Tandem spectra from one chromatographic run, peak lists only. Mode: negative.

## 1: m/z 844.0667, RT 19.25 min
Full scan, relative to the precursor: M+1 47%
VERY STRONG: 60.999	61.002	94.946	287.778	392.798	468.912
STRONG: 782.873

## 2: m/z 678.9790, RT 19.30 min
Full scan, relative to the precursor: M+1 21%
VERY STRONG: 166.992
STRONG: 60.999	373.367
MEDIUM: 142.115	173.920	499.557	519.740	561.077

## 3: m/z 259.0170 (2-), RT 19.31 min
VERY STRONG: 259.017
STRONG: 213.014
MEDIUM: 143.011	239.011
WEAK: 60.683	75.727	84.182	102.948	163.017	178.002	192.989	211.015	214.016	214.657	217.958	231.027

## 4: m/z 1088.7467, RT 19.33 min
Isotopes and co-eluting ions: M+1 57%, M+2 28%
VERY STRONG: 197.129
STRONG: 98.891	155.082	394.372	901.399

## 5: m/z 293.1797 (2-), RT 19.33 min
VERY STRONG: 293.179
STRONG: 96.959
MEDIUM: 217.279
WEAK: 57.436	60.710	70.411	81.315	155.919	193.159	217.303	229.028	252.990	310.102

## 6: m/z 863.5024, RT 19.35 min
VERY STRONG: 109.919	213.014	516.076
STRONG: 174.174	567.557	707.580	714.941

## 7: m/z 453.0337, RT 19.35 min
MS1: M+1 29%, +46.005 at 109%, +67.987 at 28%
VERY STRONG: 213.015	215.662	453.035
STRONG: 143.010
MEDIUM: 60.379	60.830	139.358	158.528

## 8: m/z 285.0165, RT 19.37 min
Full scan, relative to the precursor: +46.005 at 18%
VERY STRONG: 257.021
MEDIUM: 59.985	63.942	74.101	119.875	244.983	256.989	264.990

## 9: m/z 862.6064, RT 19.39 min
VERY STRONG: 214.938
STRONG: 60.959
MEDIUM: 64.095	169.823	193.008	213.014	214.913	785.954	829.752

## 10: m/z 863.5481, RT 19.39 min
VERY STRONG: 61.000	213.014	703.938
STRONG: 227.862	331.041	434.515

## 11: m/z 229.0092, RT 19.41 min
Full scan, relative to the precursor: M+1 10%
VERY STRONG: 229.009
WEAK: 215.081

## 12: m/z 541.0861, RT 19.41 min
VERY STRONG: 497.094
STRONG: 61.005	213.014
MEDIUM: 52.975	61.002	90.067	102.003	206.960	243.911	386.699

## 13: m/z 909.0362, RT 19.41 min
VERY STRONG: 302.189
STRONG: 102.141	302.362

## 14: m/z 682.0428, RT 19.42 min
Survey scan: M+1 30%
VERY STRONG: 61.002	453.035
STRONG: 115.858	211.260	335.695	336.082	403.087	543.309	638.136

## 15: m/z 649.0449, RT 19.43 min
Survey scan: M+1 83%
VERY STRONG: 649.045
STRONG: 435.021
MEDIUM: 107.148	134.939	202.842

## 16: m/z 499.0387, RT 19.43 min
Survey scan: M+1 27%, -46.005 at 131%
VERY STRONG: 215.276	453.033
MEDIUM: 148.971	213.015

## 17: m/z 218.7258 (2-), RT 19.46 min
VERY STRONG: 154.992	190.988	198.981
STRONG: 56.179	60.652	62.360	68.829	79.383	83.478	89.023	93.317	135.333	170.986	192.318

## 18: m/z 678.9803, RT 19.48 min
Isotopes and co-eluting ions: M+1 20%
VERY STRONG: 166.992
STRONG: 314.986
MEDIUM: 59.903	60.998	61.001	174.087	382.705	437.959

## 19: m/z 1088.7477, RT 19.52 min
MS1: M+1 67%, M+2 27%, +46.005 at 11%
VERY STRONG: 143.118	197.129
STRONG: 101.071	155.083	220.906	293.955	314.348	350.684	402.660	420.766	434.006	457.497	893.597	945.790

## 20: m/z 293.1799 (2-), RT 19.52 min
VERY STRONG: 293.179
STRONG: 96.959
MEDIUM: 217.293
WEAK: 53.455	60.710	63.936	65.012	92.995	108.494	131.882	166.362	205.837	229.030	233.997	272.789

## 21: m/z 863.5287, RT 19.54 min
VERY STRONG: 215.581
STRONG: 60.840
MEDIUM: 68.030	213.013

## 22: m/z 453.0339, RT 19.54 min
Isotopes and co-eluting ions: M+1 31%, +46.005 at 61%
VERY STRONG: 453.035
STRONG: 213.014
MEDIUM: 61.002	140.822	143.010	355.762

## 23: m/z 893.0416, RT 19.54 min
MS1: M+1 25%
VERY STRONG: 66.912	71.213	74.317	78.080	79.584	93.347	98.448	199.520	782.803

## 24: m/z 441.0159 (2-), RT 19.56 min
VERY STRONG: 441.016
STRONG: 215.659
MEDIUM: 56.840	60.829	62.928	64.285	64.423	71.561	84.202	88.508	135.575	253.663	396.994

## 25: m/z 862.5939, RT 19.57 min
VERY STRONG: 60.998	61.001	93.986	276.985	547.365

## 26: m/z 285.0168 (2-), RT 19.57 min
VERY STRONG: 257.021
STRONG: 217.434
MEDIUM: 55.126	60.704	65.145	100.856	216.990	219.772	244.985	264.989

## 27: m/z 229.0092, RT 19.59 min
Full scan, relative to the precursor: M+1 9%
VERY STRONG: 229.009
WEAK: 215.072

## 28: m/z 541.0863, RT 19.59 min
VERY STRONG: 213.014	497.095
STRONG: 61.010	215.051	215.087
MEDIUM: 61.007	61.939	73.107	184.855	306.315	342.864

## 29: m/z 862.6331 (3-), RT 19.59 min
VERY STRONG: 279.463	936.289	1065.782

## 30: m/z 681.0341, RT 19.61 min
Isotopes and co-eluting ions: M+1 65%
VERY STRONG: 61.001	213.014	452.039
STRONG: 59.005	61.005	72.909	173.865	202.779	226.870	275.077	654.676	681.037

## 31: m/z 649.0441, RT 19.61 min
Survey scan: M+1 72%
VERY STRONG: 649.041
MEDIUM: 53.065	61.002	95.955	281.108	302.189	366.835	435.020	537.272	586.495

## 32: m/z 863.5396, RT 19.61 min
VERY STRONG: 213.013
STRONG: 67.039	218.813	229.081	246.955	291.246	295.983	435.019	749.098	803.646

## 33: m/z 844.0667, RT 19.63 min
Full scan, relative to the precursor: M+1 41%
VERY STRONG: 60.999
STRONG: 161.866	218.937	337.699	520.760

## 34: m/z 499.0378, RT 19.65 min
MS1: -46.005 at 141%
VERY STRONG: 215.272	453.034
MEDIUM: 67.100	328.789	331.191	384.714	387.720	409.369

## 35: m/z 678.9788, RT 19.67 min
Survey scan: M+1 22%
VERY STRONG: 166.992
STRONG: 60.999
MEDIUM: 50.039	94.066	314.985	325.380

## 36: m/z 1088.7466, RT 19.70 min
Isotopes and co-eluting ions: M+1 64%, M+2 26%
VERY STRONG: 1088.739
STRONG: 155.082	186.124	197.129	893.620
MEDIUM: 101.071	137.825	143.118	144.103	256.203	508.352	1071.454

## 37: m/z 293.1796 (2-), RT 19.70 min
VERY STRONG: 96.959	293.179
MEDIUM: 229.028
WEAK: 53.155	61.008	61.012	62.071	87.633	115.349	127.832	134.918	193.160	217.297	252.988	272.996	302.240

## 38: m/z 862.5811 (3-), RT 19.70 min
VERY STRONG: 178.808	190.529	198.868	322.224	676.735	2544.944

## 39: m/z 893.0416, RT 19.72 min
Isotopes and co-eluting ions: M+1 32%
VERY STRONG: 86.908	102.935	195.098	200.161	268.231

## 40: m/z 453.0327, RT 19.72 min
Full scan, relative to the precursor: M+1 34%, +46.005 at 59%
VERY STRONG: 453.034
STRONG: 213.013
MEDIUM: 143.011	291.273	307.257	407.794

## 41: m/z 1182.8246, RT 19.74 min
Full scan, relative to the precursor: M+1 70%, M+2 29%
VERY STRONG: 217.152
STRONG: 217.131	418.072	793.667
MEDIUM: 254.786

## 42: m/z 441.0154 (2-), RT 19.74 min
VERY STRONG: 441.016
STRONG: 215.668
MEDIUM: 53.619	56.363	56.437	60.828	88.681	94.240	133.570	215.643	357.765	393.088

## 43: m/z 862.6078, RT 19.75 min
VERY STRONG: 61.000	213.014	214.929	214.947
STRONG: 367.020	849.593

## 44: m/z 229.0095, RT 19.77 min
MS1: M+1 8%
VERY STRONG: 229.010

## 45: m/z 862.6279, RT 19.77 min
VERY STRONG: 215.076
STRONG: 60.918	213.016
MEDIUM: 215.101	421.251	649.658

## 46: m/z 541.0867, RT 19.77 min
VERY STRONG: 213.014	215.061	215.088	497.095
STRONG: 60.918	302.197
MEDIUM: 77.048	114.144	533.565

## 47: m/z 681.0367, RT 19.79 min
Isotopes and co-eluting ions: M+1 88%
VERY STRONG: 61.002	681.033
STRONG: 168.891	217.871	267.317	302.192	565.879	643.162

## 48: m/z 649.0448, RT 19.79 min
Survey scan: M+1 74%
VERY STRONG: 649.049
MEDIUM: 60.998	61.002	87.919

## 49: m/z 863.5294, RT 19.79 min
VERY STRONG: 213.014
STRONG: 63.948	101.918	130.121	323.652	529.572

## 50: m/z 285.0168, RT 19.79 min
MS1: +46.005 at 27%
VERY STRONG: 257.022
MEDIUM: 54.954	107.132	118.872	163.159	174.191	216.988	244.983	264.990

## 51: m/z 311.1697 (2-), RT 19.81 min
VERY STRONG: 311.169
MEDIUM: 183.012
WEAK: 59.856	99.278	102.959	136.909	173.087	174.955	217.011	230.854	290.988

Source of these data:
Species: Mus musculus
Instrument: Thermo Q Exactive HF-X Orbitrap
Sample: method: reversed phase C18 lipidomics, positive/negative switching; strain: C57BL/6J; extract: water/methanol/MTBE liquid-liquid partition; material: liver; genotype: wild type; experimental factor(s): p53 +/+
Data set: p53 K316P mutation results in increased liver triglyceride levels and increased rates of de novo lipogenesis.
